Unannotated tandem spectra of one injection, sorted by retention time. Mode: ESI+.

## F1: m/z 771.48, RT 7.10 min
75.00 ... 125
83.41 ... 145
127.04 ... 118
135.01 ... 125
135.08 ... 145
174.53 ... 172
195.00 ... 151
226.95 ... 115
228.96 ... 115
240.91 ... 128
250.08 ... 128
250.15 ... 131
331.23 ... 121
339.11 ... 115
362.93 ... 121
371.16 ... 135
375.20 ... 141
418.25 ... 155
430.92 ... 135
431.15 ... 118
479.27 ... 125
507.28 ... 115
529.49 ... 118
563.41 ... 128
621.28 ... 158
623.76 ... 118
771.48 ... 1000
771.65 ... 115

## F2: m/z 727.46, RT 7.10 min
85.60 ... 99
110.07 ... 83
155.07 ... 70
171.06 ... 72
191.26 ... 72
199.09 ... 70
213.11 ... 85
226.96 ... 81
243.12 ... 96
261.14 ... 77
270.38 ... 76
307.86 ... 76
375.21 ... 74
389.25 ... 74
413.19 ... 70
413.82 ... 88
431.19 ... 83
451.28 ... 81
479.23 ... 76
517.44 ... 87
541.48 ... 81
601.32 ... 74
636.91 ... 87
641.36 ... 110
662.78 ... 72
685.45 ... 76
725.11 ... 76
727.46 ... 1000

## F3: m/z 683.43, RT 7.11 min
45.31 ... 193
61.66 ... 181
109.07 ... 223
135.00 ... 147
152.06 ... 193
228.12 ... 181
230.93 ... 156
270.99 ... 151
274.95 ... 177
281.08 ... 168
303.15 ... 181
327.20 ... 181
345.22 ... 172
349.15 ... 181
353.19 ... 160
498.81 ... 214
500.30 ... 198
500.80 ... 164
511.76 ... 189
577.23 ... 189
579.21 ... 172
597.33 ... 223
598.33 ... 189
680.45 ... 168
680.49 ... 214
683.35 ... 156
683.42 ... 1000
683.61 ... 214

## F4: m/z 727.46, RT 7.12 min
88.31 ... 89
141.09 ... 105
170.09 ... 127
224.90 ... 81
243.12 ... 74
253.10 ... 93
253.13 ... 83
257.18 ... 93
271.15 ... 76
349.14 ... 117
376.18 ... 72
390.84 ... 78
403.41 ... 87
417.15 ... 89
454.25 ... 78
474.79 ... 95
476.85 ... 81
492.02 ... 78
560.58 ... 74
641.36 ... 119
674.92 ... 78
679.46 ... 87
685.43 ... 89
685.46 ... 72
723.55 ... 99
727.46 ... 1000
727.57 ... 89
727.64 ... 72

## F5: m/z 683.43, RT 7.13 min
140.95 ... 95
169.08 ... 103
215.08 ... 95
217.01 ... 136
243.12 ... 189
273.13 ... 86
347.17 ... 110
351.17 ... 100
355.25 ... 93
387.28 ... 112
390.24 ... 93
396.12 ... 98
401.26 ... 100
403.33 ... 88
409.21 ... 86
419.22 ... 100
447.31 ... 105
490.82 ... 88
503.32 ... 105
505.71 ... 88
551.30 ... 98
597.30 ... 115
626.36 ... 95
630.77 ... 98
668.37 ... 107
683.09 ... 98
683.43 ... 1000
683.62 ... 98

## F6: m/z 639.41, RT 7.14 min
120.51 ... 155
160.99 ... 226
196.11 ... 177
219.13 ... 177
258.16 ... 177
276.18 ... 199
287.14 ... 186
288.16 ... 168
301.14 ... 168
324.86 ... 190
328.85 ... 208
361.23 ... 164
361.29 ... 248
432.84 ... 155
451.25 ... 155
479.15 ... 270
495.25 ... 257
515.25 ... 155
525.34 ... 159
546.76 ... 159
546.79 ... 164
553.31 ... 155
554.30 ... 168
605.59 ... 265
636.56 ... 181
637.33 ... 181
639.40 ... 1000
639.49 ... 159

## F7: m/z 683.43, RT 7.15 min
49.99 ... 160
137.05 ... 132
170.09 ... 160
171.06 ... 129
184.10 ... 141
193.10 ... 154
226.95 ... 126
262.09 ... 126
263.13 ... 145
271.14 ... 123
332.17 ... 179
388.84 ... 123
400.67 ... 198
403.27 ... 141
488.18 ... 132
493.09 ... 120
506.78 ... 123
557.27 ... 145
597.31 ... 239
598.31 ... 132
628.92 ... 132
637.02 ... 135
659.70 ... 135
667.00 ... 129
667.56 ... 123
680.41 ... 141
683.43 ... 1000
683.70 ... 126

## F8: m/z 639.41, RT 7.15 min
140.32 ... 164
155.06 ... 154
171.06 ... 174
199.09 ... 111
215.08 ... 131
216.92 ... 128
243.12 ... 134
287.13 ... 111
288.92 ... 134
291.13 ... 148
300.89 ... 124
301.13 ... 107
302.14 ... 148
305.15 ... 191
315.20 ... 158
324.98 ... 124
361.27 ... 128
391.22 ... 171
417.37 ... 185
449.11 ... 124
449.17 ... 117
451.83 ... 161
485.81 ... 111
496.86 ... 111
553.30 ... 178
637.41 ... 107
639.40 ... 1000
639.50 ... 188

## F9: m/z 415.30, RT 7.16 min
105.07 ... 327
140.96 ... 315
159.06 ... 321
167.06 ... 260
168.87 ... 91
182.34 ... 109
185.19 ... 30
218.34 ... 255
220.94 ... 218
225.14 ... 115
227.03 ... 188
232.07 ... 224
232.20 ... 176
263.10 ... 164
294.20 ... 212
302.15 ... 230
302.21 ... 164
326.13 ... 146
331.18 ... 358
331.23 ... 315
346.23 ... 200
349.16 ... 212
364.09 ... 164
372.26 ... 188
398.68 ... 146
410.89 ... 73
415.30 ... 1000
415.36 ... 291

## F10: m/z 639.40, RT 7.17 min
51.88 ... 64
111.08 ... 64
114.78 ... 64
124.61 ... 76
134.01 ... 63
156.07 ... 61
171.07 ... 72
172.07 ... 67
173.10 ... 81
175.10 ... 63
199.09 ... 95
204.36 ... 68
243.11 ... 68
245.10 ... 61
259.11 ... 63
298.82 ... 74
315.17 ... 64
337.23 ... 75
359.20 ... 67
376.20 ... 65
426.83 ... 71
430.86 ... 71
453.79 ... 68
461.23 ... 78
464.29 ... 68
492.76 ... 68
553.29 ... 167
639.41 ... 1000

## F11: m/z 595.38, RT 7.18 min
127.03 ... 111
131.01 ... 80
171.05 ... 87
171.07 ... 120
183.11 ... 122
184.11 ... 128
204.11 ... 152
215.09 ... 94
235.13 ... 80
247.12 ... 117
259.12 ... 113
261.16 ... 98
262.10 ... 83
278.18 ... 78
291.23 ... 100
300.28 ... 109
349.18 ... 85
412.25 ... 80
412.82 ... 91
420.82 ... 87
490.07 ... 91
509.27 ... 89
525.40 ... 85
541.16 ... 98
546.45 ... 80
565.78 ... 87
593.31 ... 96
595.37 ... 1000

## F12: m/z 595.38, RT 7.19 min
45.45 ... 77
55.65 ... 74
78.98 ... 94
96.06 ... 86
142.05 ... 79
155.07 ... 136
171.06 ... 81
183.10 ... 74
186.09 ... 79
190.23 ... 79
199.09 ... 94
199.12 ... 155
215.08 ... 84
227.13 ... 100
262.09 ... 100
269.18 ... 74
303.16 ... 90
331.16 ... 104
362.88 ... 82
375.19 ... 104
380.74 ... 87
475.84 ... 76
509.27 ... 230
509.32 ... 87
510.27 ... 100
539.39 ... 84
590.30 ... 79
595.38 ... 1000

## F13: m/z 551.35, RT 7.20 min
127.04 ... 164
154.98 ... 249
158.96 ... 178
163.94 ... 197
186.08 ... 253
193.09 ... 235
199.09 ... 211
215.10 ... 249
237.12 ... 207
250.18 ... 160
261.10 ... 164
265.07 ... 164
277.11 ... 258
303.13 ... 225
321.19 ... 178
327.27 ... 183
347.17 ... 207
347.28 ... 230
349.20 ... 211
371.17 ... 207
391.59 ... 207
419.27 ... 178
465.24 ... 169
490.34 ... 169
514.15 ... 211
534.78 ... 178
549.26 ... 183
551.36 ... 1000

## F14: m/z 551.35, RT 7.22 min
70.05 ... 69
92.01 ... 62
127.04 ... 116
156.07 ... 70
162.90 ... 94
171.06 ... 140
179.26 ... 73
183.10 ... 69
188.06 ... 93
199.09 ... 155
215.12 ... 81
215.42 ... 67
216.09 ... 94
218.07 ... 86
236.14 ... 91
246.10 ... 80
287.15 ... 102
297.96 ... 67
360.21 ... 80
373.22 ... 81
425.23 ... 108
438.20 ... 70
450.13 ... 77
465.24 ... 219
466.24 ... 78
512.25 ... 64
548.31 ... 75
551.35 ... 1000

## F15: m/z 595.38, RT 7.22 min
46.38 ... 136
70.68 ... 146
109.12 ... 186
123.04 ... 130
142.05 ... 136
147.01 ... 146
185.08 ... 146
207.15 ... 113
241.15 ... 169
283.22 ... 120
287.16 ... 150
293.14 ... 150
294.92 ... 136
298.87 ... 140
347.16 ... 136
359.85 ... 133
361.24 ... 130
365.88 ... 136
374.83 ... 166
375.20 ... 116
398.00 ... 113
499.77 ... 123
560.37 ... 146
591.87 ... 189
592.36 ... 183
595.37 ... 1000
595.43 ... 113
595.47 ... 186

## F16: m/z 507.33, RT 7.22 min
128.03 ... 159
149.01 ... 176
155.07 ... 181
156.07 ... 176
199.08 ... 159
222.90 ... 141
226.94 ... 150
228.96 ... 185
235.10 ... 163
258.39 ... 176
261.84 ... 137
265.18 ... 163
316.92 ... 203
333.16 ... 181
342.04 ... 176
353.18 ... 194
371.16 ... 150
382.68 ... 167
405.17 ... 189
421.20 ... 150
421.25 ... 185
450.28 ... 167
460.20 ... 159
485.75 ... 238
487.30 ... 145
505.25 ... 150
505.34 ... 225
507.33 ... 1000

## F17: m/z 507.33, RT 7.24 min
59.65 ... 105
92.97 ... 71
110.03 ... 77
111.05 ... 97
119.68 ... 74
127.04 ... 81
133.50 ... 84
139.08 ... 82
142.06 ... 182
151.11 ... 71
155.06 ... 81
170.09 ... 90
171.06 ... 271
193.08 ... 74
198.47 ... 90
215.08 ... 74
236.93 ... 84
243.12 ... 142
287.15 ... 105
300.89 ... 74
302.19 ... 71
371.18 ... 79
421.23 ... 227
422.23 ... 97
438.31 ... 77
505.33 ... 119
507.22 ... 85
507.33 ... 1000

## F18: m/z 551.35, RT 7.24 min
127.03 ... 75
139.07 ... 87
156.07 ... 75
199.08 ... 103
235.09 ... 73
235.11 ... 109
244.13 ... 115
259.11 ... 89
265.10 ... 73
274.13 ... 89
279.19 ... 77
282.97 ... 103
287.13 ... 77
303.14 ... 83
305.15 ... 87
310.14 ... 93
319.18 ... 71
329.03 ... 77
349.22 ... 97
360.25 ... 71
461.82 ... 75
465.24 ... 175
465.29 ... 111
466.24 ... 121
490.53 ... 117
495.21 ... 127
551.35 ... 1000
551.62 ... 91

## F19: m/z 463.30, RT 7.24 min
93.16 ... 113
111.04 ... 124
126.72 ... 135
127.04 ... 115
171.06 ... 96
181.01 ... 88
199.09 ... 192
209.00 ... 115
212.11 ... 107
215.08 ... 137
236.13 ... 88
265.11 ... 104
291.23 ... 88
321.17 ... 124
328.16 ... 93
333.26 ... 110
337.18 ... 99
377.20 ... 165
382.29 ... 115
383.15 ... 88
390.26 ... 129
391.19 ... 91
401.35 ... 88
410.21 ... 176
429.21 ... 107
437.19 ... 110
461.24 ... 96
463.30 ... 1000

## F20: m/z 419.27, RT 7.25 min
80.53 ... 185
116.75 ... 243
149.02 ... 144
156.07 ... 225
158.96 ... 171
167.06 ... 216
171.06 ... 171
201.09 ... 144
222.91 ... 171
232.09 ... 189
240.93 ... 185
247.12 ... 203
251.12 ... 162
292.93 ... 221
293.15 ... 158
297.16 ... 203
309.55 ... 158
319.20 ... 248
338.73 ... 158
341.24 ... 207
346.16 ... 122
363.26 ... 149
394.29 ... 198
395.28 ... 194
417.32 ... 329
417.37 ... 203
419.27 ... 1000
419.38 ... 167

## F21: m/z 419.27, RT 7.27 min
45.17 ... 78
123.04 ... 73
131.40 ... 90
132.99 ... 67
154.95 ... 80
169.05 ... 78
171.07 ... 67
196.59 ... 84
221.05 ... 71
222.90 ... 80
223.75 ... 75
270.57 ... 67
281.47 ... 101
291.16 ... 104
292.12 ... 90
293.14 ... 82
294.14 ... 99
314.82 ... 71
319.13 ... 78
319.18 ... 88
333.17 ... 185
361.24 ... 73
391.87 ... 67
417.25 ... 73
417.30 ... 67
419.21 ... 73
419.28 ... 1000
419.33 ... 71

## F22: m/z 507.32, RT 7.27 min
98.51 ... 186
102.62 ... 114
112.05 ... 111
123.84 ... 122
127.04 ... 108
131.07 ... 108
135.08 ... 125
137.05 ... 150
141.06 ... 122
155.08 ... 142
161.08 ... 114
171.07 ... 125
205.19 ... 147
227.13 ... 106
265.50 ... 100
306.02 ... 106
306.85 ... 133
373.18 ... 103
375.25 ... 128
421.22 ... 122
435.25 ... 106
435.29 ... 136
445.35 ... 106
447.07 ... 122
463.33 ... 122
465.25 ... 128
497.30 ... 111
507.33 ... 1000

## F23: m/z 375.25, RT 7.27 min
55.46 ... 210
107.09 ... 324
121.71 ... 193
145.63 ... 199
171.08 ... 290
172.08 ... 222
172.24 ... 256
222.91 ... 261
249.11 ... 528
263.10 ... 148
264.12 ... 136
266.87 ... 256
271.12 ... 216
281.98 ... 45
307.05 ... 284
310.86 ... 278
319.13 ... 176
331.22 ... 159
333.16 ... 159
337.20 ... 148
375.25 ... 1000

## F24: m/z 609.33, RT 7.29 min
179.85 ... 173
193.13 ... 186
200.95 ... 208
221.92 ... 190
235.18 ... 160
240.92 ... 160
263.12 ... 177
275.20 ... 134
280.96 ... 160
330.14 ... 156
399.15 ... 121
401.99 ... 130
406.84 ... 108
413.34 ... 121
420.15 ... 221
429.89 ... 165
450.84 ... 134
485.66 ... 108
494.29 ... 190
522.68 ... 113
524.32 ... 225
553.47 ... 125
600.48 ... 130
605.39 ... 182
605.87 ... 143
607.37 ... 177
607.50 ... 199
609.34 ... 1000

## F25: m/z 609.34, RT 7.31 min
121.58 ... 335
133.09 ... 376
145.10 ... 235
149.13 ... 242
158.96 ... 282
214.11 ... 269
226.95 ... 275
242.94 ... 269
249.14 ... 255
301.14 ... 248
307.17 ... 289
331.22 ... 275
411.25 ... 242
415.04 ... 242
420.38 ... 309
426.72 ... 389
431.28 ... 262
473.17 ... 262
491.32 ... 262
523.13 ... 255
525.78 ... 248
549.33 ... 262
551.37 ... 228
553.56 ... 235
588.82 ... 342
594.38 ... 262
607.41 ... 443
609.34 ... 1000

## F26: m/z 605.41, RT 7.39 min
71.36 ... 271
177.09 ... 226
193.08 ... 206
195.06 ... 200
200.95 ... 219
226.94 ... 258
259.16 ... 264
259.88 ... 264
264.93 ... 226
290.66 ... 323
304.14 ... 239
310.86 ... 206
319.18 ... 316
350.19 ... 219
351.20 ... 206
377.16 ... 226
389.22 ... 258
399.27 ... 258
420.85 ... 213
422.78 ... 258
437.25 ... 200
438.26 ... 206
441.78 ... 206
473.31 ... 213
497.80 ... 239
602.45 ... 284
603.46 ... 245
605.43 ... 1000

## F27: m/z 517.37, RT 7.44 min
226.94 ... 212
244.20 ... 219
249.18 ... 258
263.12 ... 331
263.16 ... 232
276.61 ... 258
291.61 ... 245
306.25 ... 212
308.15 ... 391
309.13 ... 238
349.20 ... 338
374.90 ... 245
376.35 ... 318
377.23 ... 278
384.85 ... 324
389.27 ... 305
423.82 ... 305
445.34 ... 271
451.77 ... 219
463.33 ... 265
495.82 ... 245
498.23 ... 238
514.28 ... 252
515.33 ... 298
515.47 ... 292
517.20 ... 252
517.37 ... 1000
517.41 ... 490

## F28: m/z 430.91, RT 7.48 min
158.96 ... 386
183.55 ... 496
196.14 ... 197
219.10 ... 331
223.06 ... 378
226.94 ... 299
227.98 ... 276
235.03 ... 307
237.75 ... 213
249.11 ... 299
249.19 ... 402
251.39 ... 386
275.17 ... 268
277.16 ... 283
300.88 ... 315
311.31 ... 189
317.27 ... 134
339.83 ... 252
371.90 ... 173
394.31 ... 268
419.17 ... 260
423.16 ... 228
429.25 ... 205
429.31 ... 1000
429.35 ... 126
429.37 ... 362
429.40 ... 268
431.26 ... 244

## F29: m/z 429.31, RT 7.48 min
69.33 ... 115
79.42 ... 140
86.00 ... 181
105.68 ... 99
107.38 ... 86
158.96 ... 140
189.11 ... 247
191.17 ... 140
224.92 ... 144
226.94 ... 193
228.92 ... 136
245.60 ... 214
319.15 ... 119
319.21 ... 128
322.86 ... 136
342.19 ... 115
353.35 ... 95
360.25 ... 136
370.13 ... 152
371.17 ... 132
373.23 ... 119
418.80 ... 202
425.19 ... 193
425.32 ... 128
427.35 ... 111
429.26 ... 152
429.32 ... 1000
429.40 ... 193

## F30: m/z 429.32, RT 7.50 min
105.07 ... 155
158.96 ... 190
160.97 ... 85
166.02 ... 163
176.91 ... 178
224.05 ... 194
228.98 ... 120
236.25 ... 89
236.78 ... 205
255.10 ... 101
261.13 ... 140
262.04 ... 143
282.11 ... 147
293.20 ... 167
295.88 ... 74
299.12 ... 136
302.54 ... 163
307.18 ... 167
322.88 ... 74
341.20 ... 182
362.87 ... 105
365.23 ... 143
370.81 ... 124
371.29 ... 105
388.35 ... 101
425.58 ... 93
427.29 ... 174
429.32 ... 1000

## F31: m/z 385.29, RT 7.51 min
74.38 ... 75
125.06 ... 141
133.88 ... 141
141.12 ... 133
159.07 ... 125
163.10 ... 227
223.06 ... 145
231.10 ... 180
233.06 ... 133
251.84 ... 67
270.25 ... 114
281.14 ... 47
291.24 ... 149
385.25 ... 110
385.29 ... 1000

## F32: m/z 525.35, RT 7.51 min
111.08 ... 213
117.09 ... 284
149.29 ... 232
161.43 ... 116
162.94 ... 381
170.63 ... 219
239.79 ... 277
250.18 ... 258
252.86 ... 206
259.12 ... 258
288.93 ... 194
297.27 ... 194
311.09 ... 187
321.19 ... 245
322.88 ... 116
352.19 ... 252
357.13 ... 232
362.84 ... 245
367.18 ... 206
367.21 ... 219
418.78 ... 187
419.30 ... 432
422.85 ... 232
441.16 ... 226
469.28 ... 213
480.16 ... 161
525.27 ... 187
525.35 ... 1000

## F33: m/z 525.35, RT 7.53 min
184.89 ... 213
184.98 ... 258
189.16 ... 316
197.07 ... 297
226.95 ... 329
251.12 ... 335
273.14 ... 232
278.25 ... 271
281.15 ... 226
296.90 ... 258
297.25 ... 206
299.19 ... 400
308.36 ... 284
313.19 ... 290
331.78 ... 213
337.14 ... 194
338.70 ... 271
344.91 ... 213
409.66 ... 181
427.82 ... 245
463.33 ... 181
469.29 ... 219
482.22 ... 200
482.30 ... 284
522.37 ... 355
523.76 ... 232
525.35 ... 1000
525.58 ... 258

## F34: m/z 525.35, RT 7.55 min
75.43 ... 273
111.04 ... 227
144.40 ... 131
238.15 ... 172
252.13 ... 146
256.95 ... 263
294.93 ... 207
300.87 ... 202
319.23 ... 182
331.19 ... 197
358.16 ... 197
361.15 ... 197
371.16 ... 141
372.16 ... 157
402.82 ... 182
403.05 ... 202
441.76 ... 116
458.15 ... 222
479.87 ... 151
505.35 ... 177
522.38 ... 157
523.25 ... 268
523.27 ... 167
523.29 ... 192
523.46 ... 106
523.81 ... 182
525.28 ... 157
525.35 ... 1000

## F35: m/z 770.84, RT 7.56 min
77.69 ... 233
158.96 ... 650
184.88 ... 194
226.95 ... 1000
227.96 ... 278
231.11 ... 250
235.14 ... 194
332.18 ... 267
361.22 ... 217
362.91 ... 211
362.94 ... 278
378.17 ... 200
385.82 ... 189
432.82 ... 189
471.25 ... 228
475.32 ... 206
480.82 ... 222
504.75 ... 250
584.45 ... 211
586.83 ... 206
615.10 ... 194
694.53 ... 283
705.78 ... 189
707.44 ... 200
710.38 ... 200
736.50 ... 233
767.50 ... 244
768.71 ... 233

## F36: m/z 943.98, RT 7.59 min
196.54 ... 390
224.68 ... 277
226.95 ... 1000
265.95 ... 340
275.15 ... 262
279.12 ... 234
281.13 ... 298
304.98 ... 333
331.87 ... 312
353.87 ... 234
354.92 ... 270
424.85 ... 270
471.35 ... 262
498.92 ... 333
524.75 ... 369
550.76 ... 362
559.80 ... 248
564.23 ... 262
565.96 ... 312
586.79 ... 234
605.78 ... 347
665.12 ... 284
672.53 ... 284
688.42 ... 270
741.68 ... 277
939.62 ... 262
941.66 ... 489
944.00 ... 362

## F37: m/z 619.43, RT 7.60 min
140.48 ... 385
149.02 ... 506
176.39 ... 687
193.08 ... 663
197.19 ... 446
201.95 ... 361
207.10 ... 506
219.11 ... 470
263.12 ... 590
267.12 ... 590
288.14 ... 590
319.18 ... 374
336.19 ... 470
346.24 ... 458
361.29 ... 385
367.12 ... 434
406.30 ... 374
448.77 ... 410
461.37 ... 470
467.31 ... 506
505.33 ... 446
518.39 ... 542
533.35 ... 385
555.74 ... 506
616.52 ... 349
617.58 ... 410
619.41 ... 1000
619.45 ... 639

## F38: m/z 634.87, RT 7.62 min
90.98 ... 198
94.18 ... 172
110.52 ... 206
112.86 ... 147
133.09 ... 160
136.01 ... 172
158.96 ... 601
163.49 ... 168
183.06 ... 147
205.05 ... 181
210.38 ... 160
222.91 ... 214
226.95 ... 1000
289.13 ... 160
298.98 ... 156
308.11 ... 202
309.28 ... 177
357.16 ... 151
371.15 ... 290
383.21 ... 189
460.81 ... 151
471.99 ... 198
569.49 ... 156
585.39 ... 172
611.74 ... 198
632.56 ... 156
632.95 ... 168
634.96 ... 240

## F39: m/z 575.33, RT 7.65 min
167.07 ... 391
194.08 ... 252
207.08 ... 292
242.91 ... 252
250.80 ... 238
255.08 ... 238
263.17 ... 258
265.10 ... 232
266.14 ... 298
273.06 ... 278
281.09 ... 265
305.21 ... 298
324.91 ... 437
349.24 ... 252
362.23 ... 245
371.18 ... 252
385.19 ... 397
413.26 ... 252
422.79 ... 331
447.34 ... 278
463.41 ... 238
510.11 ... 324
571.73 ... 338
573.32 ... 311
573.38 ... 225
573.45 ... 265
575.37 ... 245
575.41 ... 1000

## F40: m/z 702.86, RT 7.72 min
153.32 ... 234
158.97 ... 1000
165.09 ... 266
208.17 ... 247
219.42 ... 234
226.95 ... 956
227.96 ... 323
230.93 ... 234
261.18 ... 266
267.12 ... 234
273.17 ... 304
280.37 ... 266
345.24 ... 354
361.13 ... 253
362.93 ... 234
365.16 ... 247
434.20 ... 374
479.26 ... 304
507.82 ... 297
586.46 ... 310
601.49 ... 253
671.45 ... 279
671.90 ... 323
699.36 ... 279
699.49 ... 310
699.98 ... 405
700.51 ... 386
700.84 ... 247

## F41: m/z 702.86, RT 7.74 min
60.48 ... 139
154.12 ... 104
158.73 ... 120
158.97 ... 201
159.97 ... 168
164.00 ... 102
193.09 ... 147
212.02 ... 126
226.95 ... 1000
227.00 ... 104
227.95 ... 96
228.96 ... 179
272.02 ... 150
274.18 ... 118
315.14 ... 110
371.17 ... 102
393.18 ... 102
405.34 ... 102
406.89 ... 102
418.36 ... 107
459.33 ... 102
469.35 ... 96
524.86 ... 126
575.33 ... 96
667.42 ... 107
671.43 ... 155
700.62 ... 99
700.66 ... 102

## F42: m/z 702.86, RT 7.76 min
47.54 ... 213
72.54 ... 163
90.50 ... 218
115.28 ... 184
125.11 ... 176
158.96 ... 745
162.94 ... 184
167.99 ... 188
226.95 ... 1000
227.21 ... 163
255.19 ... 163
274.18 ... 167
294.95 ... 172
305.19 ... 310
321.17 ... 159
329.23 ... 197
362.95 ... 243
370.10 ... 180
417.19 ... 264
444.31 ... 213
465.78 ... 205
471.34 ... 184
473.45 ... 184
496.94 ... 180
669.39 ... 180
678.43 ... 213
685.42 ... 268
700.10 ... 197

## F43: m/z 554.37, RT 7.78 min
100.52 ... 161
104.99 ... 135
115.10 ... 131
195.99 ... 106
206.09 ... 113
216.92 ... 146
227.20 ... 142
235.11 ... 120
244.92 ... 128
277.17 ... 113
312.88 ... 113
322.87 ... 120
373.29 ... 135
399.33 ... 157
406.81 ... 150
410.96 ... 157
446.33 ... 135
451.25 ... 135
460.50 ... 172
463.59 ... 128
509.28 ... 102
527.16 ... 128
545.37 ... 142
551.30 ... 124
551.36 ... 168
551.49 ... 120
551.63 ... 150
554.37 ... 1000

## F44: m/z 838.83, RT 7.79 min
132.04 ... 172
139.48 ... 218
158.96 ... 519
175.13 ... 180
198.65 ... 155
216.42 ... 251
220.93 ... 188
223.58 ... 184
226.95 ... 1000
228.96 ... 155
229.02 ... 167
294.94 ... 322
296.98 ... 167
353.12 ... 163
362.24 ... 159
362.93 ... 255
416.22 ... 188
417.24 ... 159
427.30 ... 163
445.29 ... 172
558.92 ... 172
571.36 ... 172
617.37 ... 155
637.73 ... 176
730.72 ... 159
760.72 ... 163
770.68 ... 176
796.71 ... 180

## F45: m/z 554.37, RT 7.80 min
123.13 ... 321
139.07 ... 228
147.54 ... 253
158.96 ... 309
204.06 ... 265
208.17 ... 173
247.16 ... 309
267.15 ... 191
283.02 ... 296
299.36 ... 179
300.88 ... 259
333.16 ... 278
348.89 ... 167
361.87 ... 216
362.86 ... 333
452.84 ... 222
455.32 ... 210
468.23 ... 185
472.80 ... 235
492.28 ... 271
522.75 ... 222
533.69 ... 235
534.37 ... 271
551.35 ... 290
551.61 ... 228
552.33 ... 352
554.37 ... 1000
554.48 ... 284

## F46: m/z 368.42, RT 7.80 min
105.58 ... 92
124.99 ... 84
169.14 ... 147
240.13 ... 107
251.24 ... 150
331.30 ... 72
368.42 ... 1000
368.66 ... 86

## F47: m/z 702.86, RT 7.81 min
66.78 ... 344
94.61 ... 294
103.77 ... 375
138.03 ... 325
139.07 ... 312
164.94 ... 312
172.63 ... 256
173.12 ... 300
226.95 ... 1000
227.96 ... 425
228.22 ... 288
248.94 ... 275
294.00 ... 250
329.21 ... 356
341.31 ... 275
362.93 ... 281
363.21 ... 281
363.30 ... 306
363.91 ... 250
403.80 ... 288
409.20 ... 250
430.90 ... 312
447.30 ... 269
497.28 ... 262
558.28 ... 275
559.54 ... 250
679.10 ... 256
699.57 ... 256

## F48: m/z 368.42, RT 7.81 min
140.66 ... 208
226.67 ... 45
258.85 ... 163
352.19 ... 145
354.20 ... 177
365.99 ... 149
366.76 ... 100
368.24 ... 190
368.34 ... 140
368.42 ... 1000

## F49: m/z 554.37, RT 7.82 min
115.08 ... 163
123.98 ... 106
140.95 ... 180
158.96 ... 216
162.94 ... 155
182.14 ... 139
261.14 ... 233
283.15 ... 147
294.13 ... 106
298.92 ... 127
313.18 ... 163
322.89 ... 163
325.33 ... 159
331.18 ... 131
334.86 ... 188
339.05 ... 139
358.09 ... 192
367.14 ... 127
407.24 ... 180
447.30 ... 167
459.26 ... 163
459.32 ... 143
538.43 ... 151
551.25 ... 184
551.69 ... 131
554.18 ... 118
554.28 ... 127
554.38 ... 1000

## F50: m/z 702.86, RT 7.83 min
90.98 ... 137
103.54 ... 160
110.37 ... 190
117.17 ... 153
131.40 ... 150
157.54 ... 140
158.97 ... 720
159.96 ... 147
171.23 ... 133
226.95 ... 1000
251.13 ... 177
278.19 ... 147
301.18 ... 133
306.17 ... 150
338.17 ... 140
351.13 ... 177
371.16 ... 207
387.25 ... 137
399.37 ... 133
430.92 ... 180
447.31 ... 133
543.49 ... 157
558.67 ... 193
581.46 ... 157
597.74 ... 137
699.40 ... 140
699.43 ... 217
701.20 ... 230

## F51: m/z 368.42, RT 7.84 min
94.43 ... 158
118.24 ... 149
123.04 ... 172
138.07 ... 217
155.34 ... 122
163.09 ... 181
163.16 ... 68
184.88 ... 136
204.57 ... 172
267.86 ... 122
301.05 ... 54
304.87 ... 140
368.43 ... 1000

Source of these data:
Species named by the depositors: Actinomyces
MS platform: maXis
Study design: Fractions of extracts from 39 marine-derived actinomycete bacterial strains were analysed by LC-MS for natural product discovery. Solvent blanks are interspersed between samples. No experimental comparison is designed.
Study: ICBG Stuffs Upload
